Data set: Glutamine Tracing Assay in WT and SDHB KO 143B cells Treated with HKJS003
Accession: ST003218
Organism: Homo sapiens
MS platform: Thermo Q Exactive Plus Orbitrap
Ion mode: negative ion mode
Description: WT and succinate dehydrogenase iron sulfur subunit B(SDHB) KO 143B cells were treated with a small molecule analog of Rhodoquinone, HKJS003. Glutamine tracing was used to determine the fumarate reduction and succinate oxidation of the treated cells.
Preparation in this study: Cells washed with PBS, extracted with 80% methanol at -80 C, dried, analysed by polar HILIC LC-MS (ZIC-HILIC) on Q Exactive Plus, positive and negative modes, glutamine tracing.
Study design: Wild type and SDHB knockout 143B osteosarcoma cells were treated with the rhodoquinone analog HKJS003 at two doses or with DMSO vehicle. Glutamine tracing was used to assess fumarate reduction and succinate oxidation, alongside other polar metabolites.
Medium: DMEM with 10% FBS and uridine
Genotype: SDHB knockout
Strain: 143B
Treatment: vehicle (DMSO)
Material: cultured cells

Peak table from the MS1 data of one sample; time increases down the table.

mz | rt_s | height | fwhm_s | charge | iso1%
190.062 | 583 | 5.2e4 | 6 | - | -
338.989 | 585 | 3.2e5 | 10 | 1 | 5
182.996 | 585 | 2.2e5 | 38 | - | -
137.022 | 585 | 2.1e5 | 6 | - | -
150.979 | 585 | 1.6e5 | 10 | - | -
225.061 | 585 | 1.4e5 | 14 | - | -
260.125 | 585 | 1.3e5 | 14 | - | -
278.975 | 585 | 1.1e5 | 14 | - | -
159.030 | 585 | 1.1e5 | 10 | - | -
132.039 | 585 | 9.8e4 | 10 | - | -
177.041 | 585 | 9.7e4 | 9 | - | -
96.976 | 585 | 9.5e4 | 10 | - | -
162.078 | 585 | 9.3e4 | 7 | - | -
170.046 | 585 | 8.6e4 | 9 | - | -
96.974 | 585 | 8.3e4 | 7 | - | -
213.149 | 585 | 7.2e4 | 12 | - | -
308.058 | 585 | 7.0e4 | 27 | - | -
188.093 | 585 | 6.5e4 | 6 | - | -
364.945 | 585 | 5.6e4 | 13 | - | -
412.883 | 586 | 3.1e5 | 20 | - | -
495.183 | 586 | 2.2e5 | 13 | 1 | 28
76.003 | 586 | 1.9e5 | 9 | - | -
117.019 | 586 | 1.7e5 | 6 | - | -
509.199 | 586 | 1.3e5 | 13 | 1 | 25
143.035 | 586 | 8.9e4 | 6 | - | -
199.073 | 586 | 7.6e4 | 7 | - | -
108.032 | 586 | 6.4e4 | 6 | - | -
130.094 | 586 | 6.0e4 | 6 | - | -
226.109 | 586 | 5.0e4 | 3 | - | -
481.167 | 586 | 2.6e5 | 12 | 1 | 24
269.916 | 586 | 6.1e4 | 10 | - | -
78.959 | 587 | 2.4e5 | 10 | - | -
314.113 | 587 | 1.0e5 | 9 | - | -
133.045 | 587 | 8.1e4 | 16 | - | -
88.003 | 587 | 7.9e4 | 23 | - | -
96.961 | 587 | 7.2e4 | 7 | - | -
277.034 | 587 | 5.9e4 | 9 | - | -
467.151 | 588 | 8.2e4 | 14 | 1 | 20
434.865 | 588 | 7.1e4 | 23 | - | -
423.162 | 589 | 3.6e5 | 35 | 1 | 27
